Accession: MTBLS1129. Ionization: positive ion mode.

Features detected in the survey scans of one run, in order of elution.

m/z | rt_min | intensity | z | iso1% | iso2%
274.968 | 0.07 | 3.5e3 | - | - | -
301.075 | 0.07 | 3.2e3 | - | - | -
239.969 | 0.10 | 3.8e3 | - | - | -
230.889 | 0.10 | 3.8e3 | - | - | -
307.906 | 0.10 | 3.4e3 | - | - | -
255.942 | 0.11 | 8.3e3 | - | - | -
216.086 | 0.11 | 3.4e3 | - | - | -
177.952 | 0.12 | 7.6e3 | - | - | -
177.949 | 0.15 | 7.6e3 | - | - | -
195.960 | 0.15 | 4.8e3 | - | - | -
307.911 | 0.16 | 3.4e3 | - | - | -
220.023 | 0.17 | 6.2e3 | - | - | -
232.927 | 0.18 | 6.4e3 | - | - | -
255.942 | 0.19 | 9.2e3 | - | - | -
279.092 | 0.19 | 7.2e3 | - | - | -
220.166 | 0.19 | 4.7e3 | - | - | -
167.551 | 0.19 | 3.6e3 | - | - | -
325.918 | 0.19 | 3.1e3 | - | - | -
236.999 | 0.20 | 4.5e3 | - | - | -
218.977 | 0.22 | 4.5e3 | - | - | -
307.906 | 0.23 | 3.2e3 | - | - | -
279.096 | 0.24 | 6.6e3 | - | - | -
145.001 | 0.24 | 4.1e3 | - | - | -
255.945 | 0.25 | 9.7e3 | - | - | -
177.950 | 0.25 | 7.3e3 | - | - | -
220.026 | 0.26 | 6.4e3 | - | - | -
236.999 | 0.26 | 4.2e3 | - | - | -
322.138 | 0.26 | 4.1e3 | - | - | -
305.150 | 0.27 | 1.3e4 | 1 | 13 | 35
301.114 | 0.27 | 5.0e3 | - | - | -
293.119 | 0.27 | 4.5e3 | 1 | 17 | -
303.114 | 0.27 | 4.0e3 | - | - | -
299.109 | 0.27 | 3.3e3 | - | - | -
267.146 | 0.27 | 1.5e4 | - | - | -
144.999 | 0.28 | 3.6e3 | - | - | -
257.975 | 0.30 | 1.4e4 | - | - | -
274.968 | 0.30 | 6.1e3 | - | - | -
215.224 | 0.30 | 4.1e3 | - | - | -
187.056 | 0.30 | 2.0e4 | - | - | -
145.007 | 0.30 | 5.6e3 | - | - | -
256.954 | 0.30 | 4.3e3 | - | - | -
186.036 | 0.30 | 4.3e3 | - | - | -
230.889 | 0.30 | 4.0e3 | - | - | -
151.035 | 0.31 | 2.1e4 | 1 | 16 | -
82.012 | 0.31 | 1.7e4 | - | - | -
260.010 | 0.31 | 1.7e4 | - | - | -
171.100 | 0.31 | 1.4e4 | 2 | 15 | -
169.045 | 0.31 | 1.3e4 | - | - | -
243.999 | 0.31 | 1.3e4 | - | - | -
198.939 | 0.31 | 1.2e4 | - | - | -
146.028 | 0.31 | 9.9e3 | - | - | -
206.620 | 0.31 | 8.2e3 | - | - | -
168.566 | 0.31 | 7.0e3 | - | - | -
323.093 | 0.31 | 7.0e3 | - | - | -
168.024 | 0.31 | 6.6e3 | - | - | -
341.104 | 0.31 | 4.9e3 | - | - | -
300.078 | 0.31 | 4.9e3 | - | - | -
73.530 | 0.31 | 4.3e3 | - | - | -
159.561 | 0.31 | 4.0e3 | - | - | -
188.056 | 0.31 | 3.7e3 | - | - | -
178.120 | 0.31 | 3.4e3 | - | - | -
398.216 | 0.31 | 5.0e3 | - | - | -
315.019 | 0.32 | 5.5e3 | - | - | -
185.114 | 0.32 | 4.9e3 | - | - | -
420.972 | 0.32 | 1.3e4 | - | - | -
524.999 | 0.32 | 1.1e4 | - | - | -
272.946 | 0.32 | 6.1e3 | - | - | -
608.960 | 0.32 | 6.0e3 | - | - | -
521.073 | 0.32 | 5.6e3 | - | - | -
437.113 | 0.32 | 4.7e3 | - | - | -
531.019 | 0.33 | 1.6e4 | - | - | -
630.956 | 0.33 | 1.5e4 | - | - | -
614.981 | 0.33 | 1.3e4 | - | - | -
459.105 | 0.33 | 1.2e4 | - | - | -
647.094 | 0.33 | 1.2e4 | - | - | -
440.871 | 0.33 | 1.1e4 | - | - | -
361.002 | 0.33 | 1.1e4 | - | - | -
336.845 | 0.33 | 1.0e4 | - | - | -
178.058 | 0.33 | 9.9e3 | - | - | -
411.015 | 0.33 | 9.8e3 | - | - | -
426.992 | 0.33 | 9.7e3 | - | - | -
189.159 | 0.33 | 9.4e3 | - | - | -
682.970 | 0.33 | 9.4e3 | - | - | -
424.900 | 0.33 | 8.6e3 | - | - | -
456.848 | 0.33 | 8.5e3 | - | - | -
663.070 | 0.33 | 8.4e3 | - | - | -
508.867 | 0.33 | 6.0e3 | - | - | -
336.019 | 0.33 | 5.0e3 | - | - | -
492.886 | 0.33 | 3.7e3 | - | - | -
356.906 | 0.33 | 3.4e3 | - | - | -
342.862 | 0.33 | 2.0e4 | - | - | -
430.917 | 0.33 | 2.0e4 | - | - | -
480.840 | 0.33 | 1.9e4 | - | - | -
698.777 | 0.33 | 1.8e4 | - | - | -
766.768 | 0.33 | 1.8e4 | - | - | -
426.824 | 0.33 | 1.7e4 | - | - | -
374.975 | 0.33 | 1.5e4 | - | - | -
802.810 | 0.33 | 1.5e4 | - | - | -
464.864 | 0.33 | 1.5e4 | - | - | -
650.859 | 0.33 | 1.4e4 | - | - | -
886.773 | 0.33 | 1.4e4 | - | - | -
124.922 | 0.33 | 1.3e4 | - | - | -
351.993 | 0.33 | 1.2e4 | - | - | -
412.851 | 0.33 | 1.1e4 | - | - | -
590.973 | 0.33 | 1.0e4 | - | - | -
496.814 | 0.33 | 1.0e4 | - | - | -
367.964 | 0.33 | 9.3e3 | - | - | -
355.059 | 0.33 | 8.8e3 | - | - | -
646.930 | 0.33 | 8.4e3 | - | - | -
571.931 | 0.33 | 7.5e3 | - | - | -
555.955 | 0.33 | 6.5e3 | - | - | -
90.975 | 0.33 | 6.0e3 | - | - | -
471.136 | 0.33 | 6.0e3 | - | - | -
439.021 | 0.33 | 3.8e3 | - | - | -
197.101 | 0.34 | 1.5e4 | - | - | -
179.089 | 0.34 | 1.0e4 | - | - | -
402.982 | 0.34 | 6.5e3 | - | - | -
607.960 | 0.34 | 3.2e3 | - | - | -
192.998 | 0.34 | 1.9e4 | - | - | -
213.076 | 0.34 | 1.8e4 | - | - | -
196.877 | 0.34 | 8.7e3 | - | - | -
196.048 | 0.34 | 6.4e3 | - | - | -
203.931 | 0.34 | 5.9e3 | - | - | -
180.904 | 0.35 | 9.3e3 | - | - | -
157.108 | 0.35 | 6.9e3 | - | - | -
164.928 | 0.35 | 6.6e3 | - | - | -
229.979 | 0.35 | 4.9e3 | - | - | -
189.134 | 0.35 | 1.9e4 | - | - | -
185.959 | 0.35 | 1.7e4 | - | - | -
169.057 | 0.35 | 1.7e4 | - | - | -
151.046 | 0.35 | 1.6e4 | - | - | -
152.031 | 0.35 | 1.3e4 | - | - | -
353.053 | 0.35 | 1.1e4 | - | - | -
344.038 | 0.35 | 8.7e3 | - | - | -
155.041 | 0.35 | 6.4e3 | - | - | -
310.042 | 0.35 | 5.4e3 | - | - | -
333.182 | 0.35 | 5.3e3 | - | - | -
436.943 | 0.35 | 5.1e3 | - | - | -
380.702 | 0.35 | 4.6e3 | - | - | -
320.979 | 0.36 | 1.5e4 | - | - | -
305.002 | 0.36 | 1.3e4 | - | - | -
430.018 | 0.36 | 1.3e4 | - | - | -
418.231 | 0.36 | 1.1e4 | - | - | -
301.189 | 0.36 | 9.2e3 | - | - | -
304.163 | 0.36 | 8.1e3 | - | - | -
192.023 | 0.36 | 7.7e3 | - | - | -
442.004 | 0.36 | 7.4e3 | - | - | -
305.918 | 0.36 | 7.3e3 | - | - | -
313.031 | 0.36 | 5.0e3 | - | - | -
336.952 | 0.36 | 3.9e3 | - | - | -
361.182 | 0.36 | 3.8e3 | - | - | -
186.077 | 0.36 | 3.3e3 | - | - | -
424.959 | 0.36 | 3.2e3 | - | - | -
102.054 | 0.36 | 1.2e4 | - | - | -
235.021 | 0.36 | 7.9e3 | - | - | -
276.157 | 0.36 | 7.0e3 | - | - | -
324.048 | 0.36 | 6.9e3 | - | - | -
253.007 | 0.36 | 6.1e3 | - | - | -
360.030 | 0.36 | 4.9e3 | - | - | -
512.108 | 0.36 | 4.5e3 | - | - | -
505.249 | 0.36 | 3.9e3 | - | - | -
207.996 | 0.36 | 3.3e3 | - | - | -
112.999 | 0.37 | 1.3e4 | - | - | -
370.075 | 0.37 | 6.4e3 | - | - | -
284.081 | 0.37 | 4.8e3 | - | - | -
174.111 | 0.37 | 4.6e3 | - | - | -
501.044 | 0.37 | 4.4e3 | - | - | -
97.027 | 0.37 | 3.5e3 | - | - | -
114.065 | 0.37 | 2.1e4 | - | - | -
154.057 | 0.37 | 4.3e3 | - | - | -
249.155 | 0.37 | 4.2e3 | - | - | -
357.250 | 0.37 | 4.0e3 | - | - | -
663.100 | 0.37 | 3.6e3 | - | - | -
115.049 | 0.37 | 3.3e3 | - | - | -
264.121 | 0.37 | 3.2e3 | - | - | -
332.096 | 0.38 | 1.3e4 | - | - | -
136.047 | 0.38 | 9.3e3 | - | - | -
274.093 | 0.38 | 8.4e3 | - | - | -
369.252 | 0.38 | 7.0e3 | 1 | 28 | -
359.195 | 0.38 | 5.9e3 | - | - | -
641.103 | 0.38 | 5.3e3 | - | - | -
292.104 | 0.38 | 4.3e3 | - | - | -
647.119 | 0.38 | 4.2e3 | - | - | -
449.080 | 0.38 | 4.0e3 | - | - | -
138.054 | 0.38 | 3.4e3 | - | - | -
192.122 | 0.38 | 1.2e4 | - | - | -
348.072 | 0.38 | 5.3e3 | - | - | -
329.193 | 0.38 | 5.1e3 | - | - | -
317.191 | 0.38 | 4.7e3 | - | - | -
70.063 | 0.38 | 3.6e3 | - | - | -
705.196 | 0.39 | 1.8e4 | 1 | 23 | -
851.274 | 0.39 | 1.7e4 | 1 | 27 | -
360.227 | 0.39 | 1.3e4 | - | - | -
403.087 | 0.39 | 9.2e3 | - | - | -
345.215 | 0.39 | 7.8e3 | - | - | -
230.094 | 0.39 | 6.6e3 | - | - | -
867.244 | 0.39 | 6.2e3 | - | - | -
539.246 | 0.39 | 6.1e3 | - | - | -
430.234 | 0.39 | 4.9e3 | - | - | -
431.242 | 0.39 | 4.6e3 | - | - | -
